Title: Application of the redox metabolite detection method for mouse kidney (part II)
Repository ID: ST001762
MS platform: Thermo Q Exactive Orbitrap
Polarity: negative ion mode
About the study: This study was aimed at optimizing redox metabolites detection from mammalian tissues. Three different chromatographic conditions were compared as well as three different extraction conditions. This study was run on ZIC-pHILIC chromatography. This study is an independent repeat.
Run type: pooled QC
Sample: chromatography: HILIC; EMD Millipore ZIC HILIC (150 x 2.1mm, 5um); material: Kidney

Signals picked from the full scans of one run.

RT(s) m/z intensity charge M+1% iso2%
147 500.656 1.5e5 2 42 -
147 415.197 1.5e5 - - -
147 163.076 1.3e5 - - -
147 221.155 1.3e5 - - -
147 225.149 1.2e5 - - -
147 240.124 1.2e5 - - -
147 314.106 1.2e5 - - -
147 313.165 1.1e5 - - -
147 524.656 1.1e5 - - -
147 241.035 1.1e5 - - -
147 132.049 1.0e5 - - -
147 173.082 9.8e4 - - -
147 313.250 9.5e4 - - -
147 365.233 9.2e4 - - -
147 763.515 9.1e4 - - -
147 197.155 9.0e4 - - -
147 327.135 8.9e4 - - -
147 486.642 8.7e4 - - -
147 322.048 8.3e4 - - -
147 347.223 8.1e4 - - -
147 537.160 7.9e4 - - -
148 394.118 1.6e5 - - -
148 461.041 1.3e5 - - -
148 384.596 1.1e5 - - -
148 229.023 9.5e4 - - -
148 392.603 9.3e4 - - -
148 347.135 9.1e4 - - -
148 121.041 7.6e5 - - -
148 202.108 5.7e5 - - -
148 283.049 5.5e5 - - -
148 392.101 5.2e5 - - -
148 385.035 3.4e5 1 17 -
148 96.977 2.9e5 - - -
148 240.051 2.5e5 - - -
148 285.046 1.9e5 - - -
148 312.996 1.7e5 - - -
148 227.129 1.4e5 - - -
148 270.252 1.4e5 - - -
148 285.218 1.3e5 - - -
148 848.605 1.3e5 - - -
148 233.094 1.3e5 - - -
148 293.051 1.2e5 - - -
148 99.009 1.2e5 - - -
148 377.588 1.2e5 - - -
148 113.061 1.1e5 - - -
148 397.070 8.9e4 - - -
148 264.043 8.0e4 - - -
150 276.165 5.5e5 2 34 -
150 148.987 1.3e5 - - -
150 194.576 1.3e5 - - -
150 553.337 1.2e5 1 40 -
150 315.023 1.0e5 - - -
150 239.129 8.1e4 - - -
151 199.000 1.2e5 - - -
151 822.581 9.8e4 - - -
153 739.514 1.6e5 - - -
153 772.532 1.1e5 - - -
153 269.212 8.4e4 - - -
154 224.022 1.9e5 - - -
154 413.942 1.2e5 - - -
154 212.056 8.2e4 - - -
156 171.012 2.8e5 - - -
156 277.129 2.2e5 1 6 -
156 290.990 1.3e5 - - -
156 185.003 1.2e5 - - -
156 137.024 1.1e5 - - -
156 426.199 1.1e5 - - -
156 311.295 8.5e4 - - -
156 169.098 8.2e4 - - -
156 235.091 8.1e4 - - -
156 122.033 7.9e4 - - -
157 147.020 9.5e5 - - -
157 173.118 3.5e5 - - -
157 148.988 1.6e5 - - -
157 197.082 1.1e5 - - -
157 254.013 1.1e5 - - -
157 238.064 8.5e4 - - -
159 275.041 1.2e5 - - -
159 149.097 8.9e4 - - -
160 149.000 2.8e5 - - -
160 120.009 2.2e5 - - -
160 223.029 1.7e5 - - -
160 118.041 1.2e5 - - -
160 166.023 9.9e4 - - -
162 159.086 1.4e5 - - -
162 219.096 1.2e5 - - -
162 873.674 9.2e4 - - -
163 131.071 6.9e5 - - -
163 256.046 2.3e5 1 18 -
163 153.092 8.5e4 - - -
163 172.106 8.3e4 - - -
163 225.113 8.2e4 - - -
165 236.048 7.8e5 - - -
165 238.045 2.6e5 1 16 -
165 178.983 2.1e5 - - -
165 148.988 1.8e5 - - -
165 217.065 1.2e5 - - -
165 184.968 1.2e5 - - -
165 353.200 8.7e4 - - -
165 220.147 8.7e4 - - -
165 382.017 8.4e4 - - -
165 337.980 8.1e4 - - -
166 364.061 9.7e4 - - -
166 245.030 8.2e4 - - -
166 101.024 5.2e5 - - -
166 261.937 3.3e5 1 16 -
166 195.003 2.1e5 - - -
166 210.023 1.9e5 - - -
166 183.077 1.5e5 - - -
166 121.983 1.2e5 - - -
166 185.082 1.1e5 - - -
166 392.101 1.1e5 - - -
166 206.950 1.0e5 - - -
166 282.007 9.3e4 - - -
166 197.014 9.1e4 - - -
166 238.127 8.4e4 - - -
166 116.928 8.3e4 - - -
166 150.999 8.1e4 - - -
168 133.994 2.1e5 - - -
168 143.071 2.0e5 - - -
168 160.044 1.3e5 - - -
168 220.065 1.3e5 - - -
168 125.900 1.2e5 - - -
168 214.036 1.1e5 - - -
168 94.993 1.1e5 - - -
168 92.022 1.0e5 - - -
169 273.170 8.3e4 - - -
169 138.941 7.9e4 - - -
170 149.000 2.2e5 - - -
170 171.066 1.6e5 - - -
170 186.077 1.2e5 - - -
170 194.082 1.0e5 - - -
170 137.967 8.0e4 - - -
172 310.003 3.8e5 1 14 10
172 153.067 2.3e5 - - -
172 182.964 1.2e5 - - -
172 233.030 1.2e5 - - -
172 454.317 1.1e5 - - -
172 97.983 9.8e4 - - -
172 431.112 9.5e4 - - -
172 187.098 8.4e4 - - -
172 136.060 8.3e4 - - -
173 204.051 6.4e5 - - -
173 101.061 5.2e5 - - -
173 83.014 1.9e5 - - -
173 366.970 1.4e5 - - -
173 878.596 9.6e4 - - -
173 873.674 8.9e4 - - -
173 155.071 8.8e4 - - -
173 269.212 8.5e4 1 7 -
173 501.664 8.1e4 - - -
173 172.025 8.0e4 - - -
175 298.101 1.5e5 1 33 -
175 248.096 4.5e5 1 16 -
175 178.984 2.3e5 - - -
175 397.947 1.8e5 - - -
175 190.036 1.2e5 - - -
175 172.106 9.6e4 - - -
175 283.255 9.0e4 - - -
175 247.995 8.1e4 - - -
176 430.108 4.4e5 - - -
176 156.067 5.0e5 - - -
176 398.101 3.6e5 - - -
176 114.020 1.4e5 - - -
176 151.993 1.3e5 - - -
176 125.024 1.1e5 - - -
176 400.098 1.0e5 - - -
178 84.009 6.2e5 - - -
178 179.992 2.3e5 - - -
178 98.001 1.6e5 - - -
178 123.056 1.3e5 - - -
178 134.047 1.0e5 - - -
178 430.092 9.4e4 - - -
178 367.358 9.0e4 - - -
178 74.991 8.5e4 - - -
178 186.041 8.0e4 - - -
178 223.798 8.0e4 - - -
178 327.180 7.9e4 - - -
179 190.054 4.0e5 - - -
179 137.940 2.8e5 - - -
179 417.119 1.9e5 1 29 -
179 261.055 1.1e5 - - -
179 102.056 1.1e5 - - -
179 138.941 9.7e4 - - -
179 542.346 8.3e4 - - -
180 273.091 8.1e4 - - -
181 105.019 2.6e5 - - -
181 428.041 1.8e5 1 36 -
181 134.061 1.4e5 - - -
181 446.051 9.4e4 - - -
181 137.024 8.4e4 - - -
181 245.093 7.9e4 - - -
182 105.936 4.6e5 - - -
182 123.902 4.5e5 - - -
182 154.942 1.9e5 - - -
182 132.929 1.8e5 - - -
182 311.914 1.8e5 - - -
182 122.036 1.5e5 - - -
182 150.002 1.4e5 - - -
182 71.014 1.2e5 - - -
182 188.951 1.1e5 - - -
182 170.028 1.0e5 - - -
182 165.997 1.0e5 - - -
182 207.139 1.0e5 - - -
182 188.035 9.1e4 - - -
182 169.123 8.8e4 - - -
182 98.025 8.4e4 - - -
184 161.989 8.0e5 - - -
184 201.113 5.0e5 - - -
184 114.936 4.6e5 - - -
184 130.931 3.8e5 - - -
184 166.957 1.3e5 - - -
184 762.513 1.1e5 - - -
184 127.040 1.1e5 - - -
184 97.983 9.5e4 - - -
184 116.080 7.9e4 - - -
185 125.035 7.9e5 - - -
185 95.980 4.6e5 - - -
185 107.934 2.5e5 - - -
185 149.000 2.1e5 - - -
185 122.033 1.7e5 - - -
185 90.971 1.0e5 - - -
185 135.045 9.9e4 - - -
185 113.061 9.4e4 - - -
185 871.595 8.7e4 - - -
185 810.532 8.7e4 - - -
185 141.092 8.2e4 - - -
185 243.135 7.9e4 - - -
187 290.979 3.3e5 1 14 -
187 116.934 2.0e5 - - -
187 149.994 2.0e5 - - -
187 194.868 1.7e5 - - -
187 141.019 1.4e5 - - -
187 161.046 1.3e5 - - -
187 466.075 9.8e4 - - -
187 254.013 8.8e4 - - -
187 156.941 8.0e4 - - -
188 174.041 4.5e5 - - -
188 188.939 4.0e5 - - -
188 188.093 3.8e5 - - -
188 194.011 3.7e5 - - -
188 205.035 3.2e5 - - -
188 178.984 2.2e5 - - -
188 85.029 2.0e5 - - -
188 196.867 1.9e5 - - -
188 158.009 1.8e5 - - -
188 152.971 1.5e5 - - -
188 259.046 1.5e5 - - -
188 362.073 1.3e5 - - -
190 465.072 5.9e5 - - -
190 228.932 2.2e5 - - -
190 468.953 1.8e5 - - -
190 306.964 1.7e5 - - -
190 198.990 1.5e5 - - -
190 182.484 1.3e5 - - -
190 241.083 1.3e5 - - -
190 284.956 1.2e5 - - -
190 174.023 1.2e5 - - -
190 204.913 1.1e5 - - -
190 151.993 1.0e5 - - -
190 423.145 9.3e4 - - -
190 392.986 8.4e4 - - -
191 308.099 9.3e4 - - -
191 203.050 5.9e5 - - -
191 122.044 4.9e5 - - -
191 275.987 2.4e5 - - -
191 127.015 1.6e5 - - -
191 169.062 1.4e5 - - -
191 206.950 1.2e5 - - -
191 260.923 9.9e4 - - -
191 154.014 9.6e4 - - -
191 305.212 8.6e4 - - -
191 186.114 8.6e4 - - -
193 396.998 6.5e5 - - -
193 460.904 2.8e5 1 20 -
193 189.113 1.8e5 - - -
193 180.996 1.5e5 - - -
193 126.056 1.4e5 - - -
193 262.974 1.2e5 - - -
193 149.097 1.0e5 - - -
193 294.903 8.9e4 - - -
193 78.011 8.8e4 - - -
194 129.019 7.6e5 - - -
194 150.986 3.0e5 - - -
194 167.989 2.8e5 - - -
194 131.035 2.5e5 - - -
194 152.983 2.2e5 - - -
194 108.020 2.0e5 - - -
194 172.958 1.9e5 - - -
194 201.124 1.7e5 - - -
194 188.072 1.1e5 - - -
194 199.097 9.6e4 - - -
194 236.979 9.2e4 - - -
194 103.040 9.0e4 - - -
194 105.056 8.8e4 - - -
194 223.134 8.0e4 - - -
195 307.960 1.5e5 - - -
196 128.035 2.3e5 - - -
196 103.999 1.6e5 - - -
196 396.947 1.6e5 - - -
196 276.980 1.4e5 - - -
196 118.059 1.2e5 - - -
196 298.156 1.0e5 - - -
196 253.144 1.0e5 - - -
196 199.000 1.0e5 - - -
196 116.928 8.7e4 - - -
196 74.025 8.0e4 - - -
197 319.969 8.6e5 1 13 12
197 99.009 3.3e5 - - -
197 459.912 3.2e5 - - -
197 121.983 1.1e5 - - -
197 197.014 9.6e4 - - -
197 431.031 8.3e4 - - -
197 150.001 8.1e4 - - -
198 260.150 2.4e5 - - -
198 199.996 6.7e5 - - -
198 176.039 4.9e5 - - -
198 116.959 2.4e5 - - -
198 174.077 2.3e5 - - -
198 188.002 2.0e5 - - -
198 151.981 1.8e5 - - -
198 169.014 1.4e5 - - -
198 155.108 1.3e5 - - -
198 118.041 1.3e5 - - -
198 344.979 1.2e5 - - -
198 313.912 8.8e4 - - -
198 284.162 8.3e4 - - -
200 82.996 3.1e5 - - -
200 426.913 2.4e5 - - -
200 327.072 2.2e5 1 27 -
200 321.155 1.9e5 - - -
200 124.991 1.8e5 - - -
200 260.923 1.7e5 - - -
200 404.929 1.4e5 - - -
200 184.952 1.3e5 - - -
200 449.921 1.1e5 - - -
200 398.002 9.9e4 - - -
200 227.129 9.9e4 - - -
200 261.087 9.0e4 - - -
200 194.082 8.9e4 - - -
200 220.046 8.3e4 - - -
200 280.206 8.2e4 - - -
201 136.004 4.6e5 - - -
201 187.960 1.9e5 - - -
201 231.135 1.4e5 - - -
201 188.020 1.4e5 - - -
201 200.498 1.3e5 - - -
201 155.976 1.3e5 - - -
201 90.971 1.2e5 - - -
201 92.014 1.2e5 - - -
201 113.061 1.1e5 - - -
201 249.082 1.0e5 - - -
201 554.884 9.8e4 - - -
203 488.911 1.9e5 - - -
203 183.066 7.0e5 - - -
203 170.009 6.4e5 - - -
203 167.994 5.3e5 - - -
203 136.994 2.5e5 - - -
203 213.012 2.3e5 - - -
203 173.009 1.6e5 - - -
203 168.984 1.6e5 - - -
203 868.570 1.3e5 - - -
203 371.066 1.1e5 - - -
203 263.107 9.5e4 - - -
203 250.152 8.8e4 - - -
204 448.919 6.9e5 - - -
204 147.020 9.1e5 - - -
204 248.079 4.9e5 - - -
204 231.077 4.8e5 - - -
204 430.927 4.0e5 - - -
204 370.035 1.2e5 - - -
204 139.963 1.2e5 - - -
204 322.159 1.1e5 - - -
204 450.915 9.4e4 - - -
204 449.969 9.2e4 - - -
204 277.145 8.0e4 - - -
205 338.957 8.2e5 - - -
206 156.959 6.4e5 - - -
206 123.009 4.8e5 - - -
206 151.051 4.3e5 - - -
206 269.049 1.5e5 - - -
207 89.024 8.7e5 - - -
207 426.907 5.3e5 - - -
207 382.948 3.6e5 1 25 -
207 224.978 3.3e5 - - -
207 225.149 2.7e5 - - -
207 96.977 2.6e5 - - -
207 135.030 2.4e5 - - -
207 105.022 2.4e5 - - -
207 261.958 2.0e5 - - -
207 294.960 1.6e5 - - -
207 283.082 1.3e5 - - -
207 309.280 1.3e5 - - -
207 224.083 1.2e5 - - -
208 289.953 6.6e5 - - -
209 822.913 9.4e5 - - -
209 268.046 9.4e5 - - -
209 87.045 7.5e5 - - -
209 229.954 7.5e5 - - -
209 135.945 6.9e5 - - -
